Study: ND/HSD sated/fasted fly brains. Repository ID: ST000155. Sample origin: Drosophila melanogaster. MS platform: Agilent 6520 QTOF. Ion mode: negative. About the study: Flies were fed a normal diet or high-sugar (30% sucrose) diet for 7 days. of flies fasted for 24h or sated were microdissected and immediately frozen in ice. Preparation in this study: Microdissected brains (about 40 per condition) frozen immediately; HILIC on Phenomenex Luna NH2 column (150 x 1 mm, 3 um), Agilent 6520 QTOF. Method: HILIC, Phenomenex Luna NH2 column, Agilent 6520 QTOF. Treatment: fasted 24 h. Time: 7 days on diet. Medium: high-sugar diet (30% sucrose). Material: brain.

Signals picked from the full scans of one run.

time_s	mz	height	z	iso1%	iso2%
683	164.970	6.5e2	-	-	-
684	352.862	1.3e3	-	-	-
684	94.981	9.5e2	-	-	-
684	173.955	8.5e2	-	-	-
685	217.001	6.5e2	-	-	-
686	286.905	1.5e3	1	24	-
686	1041.043	1.1e3	-	-	-
686	240.882	1.1e3	-	-	-
686	270.938	8.7e2	-	-	-
686	204.967	7.8e2	-	-	-
687	328.984	1.2e3	-	-	-
687	306.854	1.0e3	-	-	-
687	410.822	6.6e2	-	-	-
688	304.856	1.8e3	-	-	-
688	131.046	1.3e3	-	-	-
688	174.922	9.7e2	-	-	-
688	248.892	7.0e2	-	-	-
689	246.979	2.0e3	-	-	-
689	286.969	8.0e2	-	-	-
689	364.810	7.8e2	-	-	-
690	272.005	1.1e3	-	-	-
690	362.813	9.9e2	-	-	-
690	422.770	9.2e2	-	-	-
690	296.847	8.5e2	-	-	-
690	258.984	8.4e2	-	-	-
691	286.909	2.2e3	-	-	-
691	238.887	1.3e3	-	-	-
691	136.934	9.8e2	-	-	-
691	420.772	8.8e2	-	-	-
691	262.931	7.0e2	-	-	-
691	364.887	6.9e2	-	-	-
692	524.297	1.2e3	-	-	-
692	288.908	1.2e3	-	-	-
692	482.727	7.4e2	-	-	-
692	129.092	6.7e2	-	-	-
693	314.809	1.7e3	-	-	-
693	222.937	1.3e3	-	-	-
693	200.890	1.3e3	-	-	-
693	480.734	8.9e2	-	-	-
693	249.036	8.9e2	-	-	-
693	372.770	8.3e2	-	-	-
694	316.806	2.1e3	-	-	-
694	298.842	1.2e3	-	-	-
694	210.931	1.1e3	-	-	-
694	304.938	9.9e2	-	-	-
694	414.757	9.1e2	-	-	-
694	538.689	8.4e2	-	-	-
694	520.719	6.7e2	-	-	-
695	248.837	1.6e3	-	-	-
695	550.639	1.4e3	-	-	-
695	480.726	1.3e3	-	-	-
695	318.802	9.1e2	-	-	-
695	180.927	6.6e2	-	-	-
696	474.718	1.0e3	-	-	-
696	260.843	9.7e2	-	-	-
696	345.013	9.5e2	-	-	-
696	494.679	8.1e2	-	-	-
697	546.642	1.0e3	-	-	-
697	280.894	9.5e2	-	-	-
697	552.637	8.2e2	-	-	-
697	530.670	7.7e2	-	-	-
697	296.926	7.4e2	-	-	-
697	436.718	6.5e2	-	-	-
697	338.854	6.3e2	-	-	-
698	432.723	1.3e3	-	-	-
698	548.640	1.3e3	-	-	-
698	608.594	9.0e2	-	-	-
698	532.670	7.3e2	-	-	-
698	376.762	7.1e2	-	-	-
698	256.928	6.5e2	-	-	-
699	200.887	1.6e3	-	-	-
699	490.680	1.4e3	-	-	-
699	374.765	1.1e3	-	-	-
699	492.680	1.1e3	-	-	-
699	424.713	8.5e2	-	-	-
699	544.624	8.1e2	-	-	-
699	530.677	7.6e2	-	-	-
699	199.169	6.8e2	-	-	-
699	284.772	6.5e2	-	-	-
700	212.020	1.7e3	-	-	-
700	181.008	1.4e3	-	-	-
700	486.665	7.6e2	-	-	-
701	546.633	8.9e2	-	-	-
701	604.592	7.6e2	-	-	-
701	99.006	6.6e2	-	-	-
702	222.935	1.2e3	-	-	-
702	542.627	1.0e3	-	-	-
702	738.464	7.5e2	-	-	-
702	246.041	7.0e2	-	-	-
703	606.595	1.0e3	-	-	-
703	600.586	9.3e2	-	-	-
703	430.724	9.0e2	-	-	-
703	460.644	8.8e2	-	-	-
703	426.709	8.8e2	-	-	-
704	544.264	1.2e3	-	-	-
704	484.665	9.9e2	-	-	-
704	252.830	9.6e2	-	-	-
704	482.672	9.5e2	-	-	-
704	540.631	9.1e2	-	-	-
704	320.973	8.3e2	-	-	-
704	372.767	8.0e2	-	-	-
705	709.466	1.3e3	-	-	-
705	221.996	9.4e2	-	-	-
706	424.709	1.1e3	-	-	-
706	280.976	9.1e2	-	-	-
706	132.921	8.8e2	-	-	-
706	791.454	7.0e2	-	-	-
706	134.916	7.0e2	-	-	-
707	602.222	1.1e3	-	-	-
707	854.377	8.4e2	-	-	-
707	580.242	8.3e2	-	-	-
707	316.887	7.2e2	-	-	-
709	154.880	2.1e3	-	-	-
709	329.923	1.8e3	-	-	-
709	790.428	1.4e3	-	-	-
709	734.464	1.4e3	-	-	-
709	709.963	9.4e2	-	-	-
709	852.387	6.9e2	-	-	-
709	388.817	6.6e2	-	-	-
710	710.972	2.1e3	-	-	-
710	972.292	7.6e2	-	-	-
711	314.903	2.0e3	-	-	-
711	810.397	1.5e3	-	-	-
711	812.393	1.3e3	-	-	-
711	674.510	1.0e3	-	-	-
711	580.230	7.8e2	3	136	-
712	331.921	1.9e3	-	-	-
712	556.595	1.8e3	-	-	-
712	380.910	1.3e3	-	-	-
712	692.483	8.3e2	-	-	-
712	282.775	6.9e2	-	-	-
712	261.055	6.9e2	-	-	-
712	400.688	6.4e2	-	-	-
713	724.988	9.0e2	-	-	-
713	249.037	6.6e2	-	-	-
713	275.933	6.6e2	-	-	-
714	814.392	1.0e3	-	-	-
714	650.521	7.0e2	-	-	-
714	732.465	6.7e2	-	-	-
714	582.554	6.7e2	-	-	-
715	676.507	1.9e3	1	43	106
715	680.502	1.6e3	-	-	-
715	96.922	1.5e3	-	-	-
715	800.414	1.5e3	-	-	-
715	508.621	1.4e3	-	-	-
715	336.898	1.4e3	-	-	-
715	711.476	1.3e3	-	-	-
715	600.205	1.3e3	-	-	-
715	284.773	1.2e3	-	-	-
715	634.524	9.5e2	-	-	-
715	275.937	8.7e2	-	-	-
715	696.468	7.6e2	-	-	-
715	542.245	7.6e2	-	-	-
715	390.709	7.4e2	-	-	-
715	968.296	7.4e2	1	48	-
716	616.551	2.1e3	-	-	-
716	736.464	1.5e3	1	29	84
716	460.649	1.3e3	-	-	-
716	578.223	1.3e3	3	156	-
716	970.295	9.6e2	-	-	-
716	682.499	9.1e2	-	-	-
716	171.139	8.8e2	-	-	-
716	649.525	7.8e2	-	-	-
716	1028.255	7.5e2	-	-	-
716	816.389	7.3e2	-	-	-
716	694.478	7.2e2	-	-	-
716	614.554	6.8e2	-	-	-
717	382.720	2.1e3	-	-	-
717	260.919	1.9e3	-	-	-
717	516.606	1.5e3	-	-	-
717	636.522	7.7e2	-	-	-
717	344.730	7.6e2	-	-	-
717	856.376	7.1e2	-	-	-
717	1032.246	6.5e2	-	-	-
718	448.668	2.1e3	-	-	-
718	566.581	1.5e3	-	-	-
718	808.398	1.3e3	-	-	-
718	380.905	1.1e3	1	38	-
718	313.907	1.0e3	-	-	-
718	434.891	9.1e2	-	-	-
718	910.338	8.4e2	-	-	-
718	912.339	7.2e2	-	-	-
718	450.666	6.8e2	-	-	-
719	520.602	1.5e3	-	-	-
719	458.647	1.4e3	-	-	-
719	574.567	1.3e3	-	-	-
719	210.929	1.2e3	-	-	-
719	198.956	1.2e3	-	-	-
719	580.555	1.2e3	-	-	-
719	311.911	1.1e3	-	-	-
719	274.791	1.1e3	-	-	-
719	636.516	9.5e2	-	-	-
719	402.685	8.8e2	-	-	-
719	852.379	8.8e2	-	-	-
719	806.399	8.2e2	-	-	-
719	376.099	8.0e2	-	-	-
719	522.599	7.9e2	-	-	-
719	332.751	7.7e2	-	-	-
719	802.411	7.7e2	1	43	-
719	440.869	6.4e2	-	-	-
